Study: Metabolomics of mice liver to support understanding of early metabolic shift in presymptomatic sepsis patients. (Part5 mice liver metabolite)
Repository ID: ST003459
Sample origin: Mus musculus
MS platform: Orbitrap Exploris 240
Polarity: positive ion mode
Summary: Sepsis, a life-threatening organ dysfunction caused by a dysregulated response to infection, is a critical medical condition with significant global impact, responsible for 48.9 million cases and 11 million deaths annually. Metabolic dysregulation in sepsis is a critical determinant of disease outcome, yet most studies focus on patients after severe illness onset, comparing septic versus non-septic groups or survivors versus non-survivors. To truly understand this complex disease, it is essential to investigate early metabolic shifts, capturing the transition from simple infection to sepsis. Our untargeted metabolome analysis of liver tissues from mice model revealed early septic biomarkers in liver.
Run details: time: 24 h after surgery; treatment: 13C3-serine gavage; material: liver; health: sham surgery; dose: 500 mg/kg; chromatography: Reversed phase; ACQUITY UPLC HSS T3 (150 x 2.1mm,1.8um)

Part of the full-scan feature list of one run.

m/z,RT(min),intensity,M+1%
381.297,7.71,2.4e5,-
391.209,7.72,4.0e5,-
378.212,7.73,1.2e6,-
495.224,7.73,1.1e6,-
242.211,7.76,1.1e6,-
177.055,7.76,1.1e6,-
227.212,7.76,7.3e5,-
249.149,7.76,6.5e5,-
95.085,7.76,6.3e5,-
809.053,7.76,3.7e5,-
199.180,7.76,3.6e5,-
151.148,7.76,3.4e5,-
97.101,7.76,3.1e5,-
235.133,7.77,4.7e5,-
123.117,7.77,3.1e5,-
123.080,7.77,2.3e5,-
109.101,7.78,1.1e6,-
255.158,7.78,5.4e5,-
241.178,7.79,5.0e5,-
195.138,7.80,3.9e5,-
346.222,7.81,8.3e5,-
191.164,7.81,5.1e5,-
219.138,7.81,4.1e5,-
217.144,7.81,3.4e5,-
240.196,7.83,4.8e5,-
215.164,7.83,4.0e5,-
265.104,7.84,1.0e6,-
170.154,7.84,8.0e5,-
237.157,7.84,7.4e5,-
308.170,7.84,5.1e5,-
241.141,7.84,5.0e5,-
100.076,7.84,2.7e5,-
183.138,7.84,2.6e5,-
237.147,7.85,5.3e5,-
81.070,7.85,5.2e5,-
197.154,7.85,3.3e5,-
442.338,7.85,2.7e5,-
99.044,7.85,2.1e5,-
196.170,7.85,1.8e5,-
317.243,7.87,6.4e5,-
102.091,7.87,3.4e5,-
348.990,7.89,7.7e5,-
350.987,7.89,6.7e5,-
98.984,7.89,6.1e5,-
254.994,7.89,5.0e5,-
176.989,7.89,4.7e5,-
236.907,7.89,3.1e5,-
123.117,7.89,2.2e5,-
221.153,7.89,1.7e5,-
116.107,7.89,1.7e5,-
244.206,7.90,4.7e5,-
450.825,7.90,1.7e5,-
179.143,7.92,1.7e5,-
202.180,7.93,7.1e5,-
266.139,7.93,3.9e5,-
169.086,7.93,1.6e5,-
361.327,7.94,6.9e5,-
242.211,7.94,5.1e5,-
269.174,7.94,2.1e5,-
181.159,7.94,1.7e5,-
226.141,7.94,1.4e5,-
620.291,7.95,8.0e5,-
194.115,7.95,2.1e5,-
179.064,7.95,1.3e5,-
396.274,7.96,3.4e5,-
183.174,7.96,1.5e5,-
179.107,7.97,5.2e5,-
97.101,7.97,5.1e5,-
309.204,7.97,5.0e5,-
177.127,7.97,4.7e5,-
277.179,7.97,3.5e5,-
135.080,7.97,3.4e5,-
427.317,7.98,3.4e5,-
187.148,7.98,3.0e5,-
223.169,7.98,3.0e5,-
205.159,7.98,2.8e5,-
183.078,7.98,1.2e5,-
209.154,8.01,1.1e6,-
228.269,8.01,7.4e5,-
213.148,8.01,3.0e5,-
213.185,8.01,1.9e5,-
181.122,8.02,3.1e5,-
339.214,8.02,2.9e5,-
285.206,8.02,2.8e5,-
267.195,8.02,2.5e5,-
241.143,8.02,1.9e5,-
307.188,8.02,1.9e5,-
211.133,8.02,1.4e5,-
173.117,8.02,1.2e5,-
295.190,8.03,4.2e5,-
318.281,8.03,4.0e5,-
446.239,8.03,3.1e5,-
355.246,8.03,3.0e5,-
297.242,8.03,2.8e5,-
279.232,8.03,2.5e5,-
299.062,8.03,2.4e5,-
369.384,8.03,2.3e5,-
238.142,8.03,2.1e5,-
153.127,8.03,1.4e5,-
269.211,8.03,1.4e5,-
